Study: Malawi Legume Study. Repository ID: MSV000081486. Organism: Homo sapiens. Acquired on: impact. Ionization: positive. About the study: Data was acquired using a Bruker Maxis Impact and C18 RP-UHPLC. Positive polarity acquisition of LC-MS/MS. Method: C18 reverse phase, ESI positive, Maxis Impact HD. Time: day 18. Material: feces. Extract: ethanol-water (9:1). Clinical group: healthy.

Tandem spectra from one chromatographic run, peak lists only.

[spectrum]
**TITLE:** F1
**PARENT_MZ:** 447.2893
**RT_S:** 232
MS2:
{118.086, 0.08}
{127.097, 0.11}
{130.087, 0.07}
{134.024, 0.07}
{145.027, 0.08}
{146.056, 0.08}
{166.088, 0.08}
{176.130, 0.07}
{215.018, 0.09}
{233.069, 0.06}
{239.022, 0.08}
{255.215, 0.11}
{285.064, 0.10}
{294.910, 0.07}
{324.785, 0.07}
{331.221, 0.07}
{346.047, 0.09}
{386.188, 0.08}
{425.063, 0.06}
{445.169, 0.10}
{445.235, 0.10}
{447.294, 1.00}

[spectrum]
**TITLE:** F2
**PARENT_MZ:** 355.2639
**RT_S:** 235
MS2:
{107.083, 0.09}
{148.124, 0.07}
{167.087, 0.10}
{169.161, 0.06}
{180.016, 0.08}
{186.914, 0.09}
{187.054, 0.07}
{189.127, 0.08}
{195.031, 0.09}
{196.125, 0.08}
{210.905, 0.07}
{213.161, 0.14}
{225.161, 0.08}
{237.058, 0.09}
{241.058, 0.10}
{241.194, 0.11}
{242.085, 0.07}
{291.211, 0.07}
{313.139, 0.08}
{313.217, 0.11}
{353.094, 0.07}
{355.267, 1.00}

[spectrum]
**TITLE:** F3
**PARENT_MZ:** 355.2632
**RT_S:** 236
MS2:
{84.083, 0.09}
{93.069, 0.09}
{112.990, 0.09}
{117.068, 0.07}
{129.104, 0.08}
{137.097, 0.08}
{171.119, 0.12}
{189.120, 0.12}
{199.152, 0.13}
{211.151, 0.08}
{213.161, 0.12}
{219.136, 0.09}
{221.156, 0.08}
{229.167, 0.13}
{241.192, 0.08}
{263.167, 0.08}
{278.006, 0.09}
{305.143, 0.08}
{337.254, 0.11}
{339.119, 0.09}
{339.224, 0.08}
{355.262, 1.00}

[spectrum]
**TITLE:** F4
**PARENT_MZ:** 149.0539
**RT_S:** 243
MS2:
{105.032, 1.00}
{132.006, 0.17}

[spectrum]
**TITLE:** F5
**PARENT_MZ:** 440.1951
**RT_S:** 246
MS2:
{145.025, 0.25}
{162.034, 0.09}
{177.025, 0.08}
{177.054, 1.00}
{178.058, 0.21}
{247.135, 0.05}
{250.721, 0.05}
{267.082, 0.05}
{277.053, 0.06}
{279.100, 0.11}
{291.134, 0.07}
{293.089, 0.06}
{308.072, 0.07}
{323.098, 0.06}
{325.110, 0.11}
{340.991, 0.05}
{351.089, 0.05}
{369.152, 0.05}
{378.262, 0.05}
{424.180, 0.05}
{428.939, 0.05}
{438.179, 0.06}

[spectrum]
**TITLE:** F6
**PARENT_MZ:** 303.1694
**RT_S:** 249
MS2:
{119.089, 0.07}
{124.075, 0.05}
{159.004, 0.12}
{166.089, 0.07}
{177.018, 0.12}
{187.120, 0.06}
{196.070, 0.05}
{200.097, 0.07}
{211.081, 0.09}
{213.103, 0.08}
{214.103, 0.12}
{215.115, 0.08}
{228.125, 0.13}
{238.995, 0.06}
{243.149, 0.26}
{244.052, 0.06}
{244.165, 0.11}
{269.042, 0.07}
{282.089, 0.05}
{291.183, 0.06}
{301.142, 0.09}
{303.168, 1.00}

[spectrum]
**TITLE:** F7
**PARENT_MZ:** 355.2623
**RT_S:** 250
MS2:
{115.079, 0.11}
{133.105, 0.12}
{145.101, 0.23}
{147.119, 0.13}
{151.144, 0.12}
{159.116, 0.31}
{163.020, 0.09}
{179.141, 0.09}
{185.126, 0.09}
{197.128, 0.09}
{199.152, 0.15}
{207.145, 0.19}
{241.147, 0.12}
{244.189, 0.10}
{247.155, 0.13}
{260.142, 0.09}
{261.184, 0.14}
{322.003, 0.11}
{337.216, 0.15}
{353.073, 0.16}
{353.274, 0.16}
{355.267, 1.00}

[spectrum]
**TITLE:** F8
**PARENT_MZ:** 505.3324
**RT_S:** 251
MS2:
{81.069, 0.09}
{149.054, 0.08}
{208.122, 0.06}
{220.048, 0.06}
{248.968, 0.09}
{255.210, 0.10}
{257.219, 0.06}
{297.136, 0.08}
{304.975, 0.06}
{321.136, 0.06}
{337.095, 0.08}
{351.065, 0.06}
{380.849, 0.06}
{414.286, 0.08}
{424.103, 0.07}
{444.321, 0.06}
{459.669, 0.07}
{462.333, 0.08}
{466.121, 0.08}
{467.232, 0.07}
{490.336, 0.07}
{505.338, 1.00}

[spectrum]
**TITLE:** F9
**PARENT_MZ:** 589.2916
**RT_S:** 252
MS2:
{154.932, 0.04}
{164.070, 0.06}
{180.100, 0.04}
{211.120, 0.07}
{330.696, 0.04}
{343.165, 1.00}
{344.171, 0.30}
{386.128, 0.04}
{450.211, 0.05}
{463.140, 0.04}
{464.219, 0.19}
{465.227, 0.09}
{466.229, 0.12}
{467.252, 0.05}
{509.195, 0.05}
{586.322, 0.04}
{587.284, 0.05}

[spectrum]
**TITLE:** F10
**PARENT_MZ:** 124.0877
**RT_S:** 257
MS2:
{123.053, 0.07}
{123.087, 0.14}
{124.040, 0.11}
{124.087, 1.00}

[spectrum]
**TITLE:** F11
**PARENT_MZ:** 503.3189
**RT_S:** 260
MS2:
{86.096, 0.09}
{97.066, 0.08}
{124.089, 0.09}
{151.076, 0.09}
{163.072, 0.09}
{175.136, 0.15}
{260.016, 0.13}
{310.011, 0.09}
{346.829, 0.08}
{353.207, 0.09}
{363.972, 0.12}
{387.010, 0.10}
{437.974, 0.11}
{441.001, 0.11}
{459.005, 0.12}
{462.104, 0.08}
{481.062, 0.13}
{484.041, 0.09}
{497.209, 0.08}
{501.249, 0.09}
{501.375, 0.09}
{503.320, 1.00}

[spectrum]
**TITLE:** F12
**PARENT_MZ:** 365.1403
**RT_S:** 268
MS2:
{97.028, 0.04}
{124.077, 0.03}
{128.059, 0.03}
{149.056, 0.04}
{170.112, 0.04}
{170.851, 0.03}
{176.121, 0.04}
{181.027, 0.05}
{195.019, 0.04}
{263.079, 0.03}
{277.215, 0.04}
{288.040, 0.05}
{291.160, 0.03}
{302.095, 0.04}
{310.153, 0.05}
{319.095, 0.03}
{324.045, 0.05}
{333.050, 0.04}
{347.030, 0.03}
{353.289, 0.03}
{363.200, 0.05}
{365.135, 1.00}

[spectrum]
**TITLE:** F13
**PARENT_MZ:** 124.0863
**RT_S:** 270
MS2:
{82.063, 0.07}
{83.059, 0.05}
{84.959, 0.08}
{124.087, 1.00}

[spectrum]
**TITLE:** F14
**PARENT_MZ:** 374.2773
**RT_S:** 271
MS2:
{145.101, 0.07}
{147.117, 0.05}
{159.116, 0.05}
{185.132, 0.05}
{199.148, 0.05}
{213.163, 0.08}
{227.178, 0.04}
{239.179, 0.09}
{245.155, 0.07}
{254.203, 0.07}
{273.186, 0.04}
{337.253, 0.05}
{355.263, 1.00}
{356.265, 0.28}
{374.278, 0.12}

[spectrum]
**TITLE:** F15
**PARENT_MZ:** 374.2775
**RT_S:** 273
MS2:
{145.100, 0.05}
{159.116, 0.06}
{199.147, 0.05}
{213.165, 0.06}
{239.179, 0.10}
{245.154, 0.08}
{254.203, 0.06}
{337.252, 0.05}
{355.263, 1.00}
{356.267, 0.28}
{374.278, 0.09}

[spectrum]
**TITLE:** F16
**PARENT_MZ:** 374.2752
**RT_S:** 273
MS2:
{145.101, 0.05}
{159.117, 0.06}
{199.149, 0.05}
{213.163, 0.08}
{227.181, 0.05}
{239.180, 0.10}
{245.154, 0.09}
{254.202, 0.06}
{337.251, 0.04}
{355.263, 1.00}
{356.267, 0.27}
{357.268, 0.05}
{374.277, 0.09}

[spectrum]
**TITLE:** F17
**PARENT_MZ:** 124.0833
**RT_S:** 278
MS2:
{84.958, 0.73}
{101.008, 1.00}

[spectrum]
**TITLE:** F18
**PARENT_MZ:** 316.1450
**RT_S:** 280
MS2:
{105.033, 0.06}
{149.059, 1.00}
{150.059, 0.07}
{180.101, 0.13}
{258.059, 0.06}

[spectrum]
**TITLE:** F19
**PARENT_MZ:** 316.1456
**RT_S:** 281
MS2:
{149.060, 1.00}
{150.062, 0.15}
{180.101, 0.11}

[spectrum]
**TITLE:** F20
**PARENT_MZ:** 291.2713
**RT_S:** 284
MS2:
{80.946, 0.15}
{119.082, 0.17}
{127.109, 0.16}
{136.089, 0.13}
{140.003, 0.18}
{145.052, 0.15}
{149.097, 0.15}
{150.990, 0.15}
{159.048, 0.12}
{170.077, 0.13}
{184.857, 0.21}
{191.068, 0.11}
{203.066, 0.12}
{210.217, 0.13}
{214.128, 0.11}
{219.023, 0.16}
{226.025, 0.18}
{242.245, 1.00}
{243.218, 0.15}
{248.099, 0.15}
{272.024, 0.16}
{275.148, 0.20}

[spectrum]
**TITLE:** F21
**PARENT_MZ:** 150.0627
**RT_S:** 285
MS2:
{105.033, 0.83}
{105.977, 0.23}
{106.036, 0.18}
{115.956, 0.19}
{126.007, 0.24}
{128.020, 0.21}
{132.002, 0.23}
{150.063, 1.00}

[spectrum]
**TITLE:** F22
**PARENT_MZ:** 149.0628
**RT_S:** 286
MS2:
{101.059, 0.04}
{105.033, 0.29}
{133.067, 0.03}
{149.060, 1.00}

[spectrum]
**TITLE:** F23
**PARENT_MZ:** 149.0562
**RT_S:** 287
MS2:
{78.041, 0.03}
{105.032, 0.17}
{149.059, 1.00}

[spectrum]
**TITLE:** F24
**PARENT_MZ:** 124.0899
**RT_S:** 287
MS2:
{96.056, 0.05}
{113.959, 0.06}
{122.050, 0.05}
{124.086, 1.00}

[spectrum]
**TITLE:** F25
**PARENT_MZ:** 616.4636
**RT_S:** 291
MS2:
{117.091, 0.36}
{206.974, 0.17}
{212.919, 0.18}
{243.941, 0.35}
{247.933, 0.27}
{248.915, 0.23}
{254.925, 0.35}
{267.932, 0.17}
{269.935, 0.25}
{274.931, 0.27}
{285.950, 0.33}
{289.945, 0.27}
{331.967, 0.19}
{371.971, 0.18}
{393.969, 0.48}
{413.984, 0.20}
{455.986, 0.35}
{477.991, 0.29}
{540.004, 0.61}
{558.002, 0.29}
{599.433, 0.19}
{616.457, 1.00}

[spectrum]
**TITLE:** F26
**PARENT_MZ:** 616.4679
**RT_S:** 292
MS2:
{117.091, 0.36}
{175.136, 0.45}
{204.973, 0.20}
{212.916, 0.18}
{233.173, 0.22}
{243.944, 0.26}
{245.936, 0.40}
{246.921, 0.22}
{287.948, 0.28}
{288.935, 0.26}
{290.930, 0.19}
{331.958, 0.31}
{349.962, 0.17}
{351.952, 0.19}
{373.967, 0.18}
{476.000, 0.29}
{477.992, 0.33}
{540.012, 0.37}
{558.020, 0.17}
{599.428, 0.29}
{600.447, 0.23}
{616.470, 1.00}

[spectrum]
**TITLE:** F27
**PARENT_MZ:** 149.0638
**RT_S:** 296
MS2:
{104.866, 0.16}
{105.033, 1.00}
{113.970, 0.14}
{132.001, 0.08}

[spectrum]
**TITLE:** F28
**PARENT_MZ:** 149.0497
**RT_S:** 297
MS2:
{105.032, 1.00}
{123.079, 0.16}
{132.054, 0.17}
{132.100, 0.23}
{147.035, 0.19}

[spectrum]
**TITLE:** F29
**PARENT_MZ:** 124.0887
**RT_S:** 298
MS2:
{83.059, 0.06}
{95.086, 0.07}
{124.086, 1.00}

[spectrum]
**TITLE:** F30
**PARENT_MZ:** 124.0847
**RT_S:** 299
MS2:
{90.946, 0.04}
{124.086, 1.00}
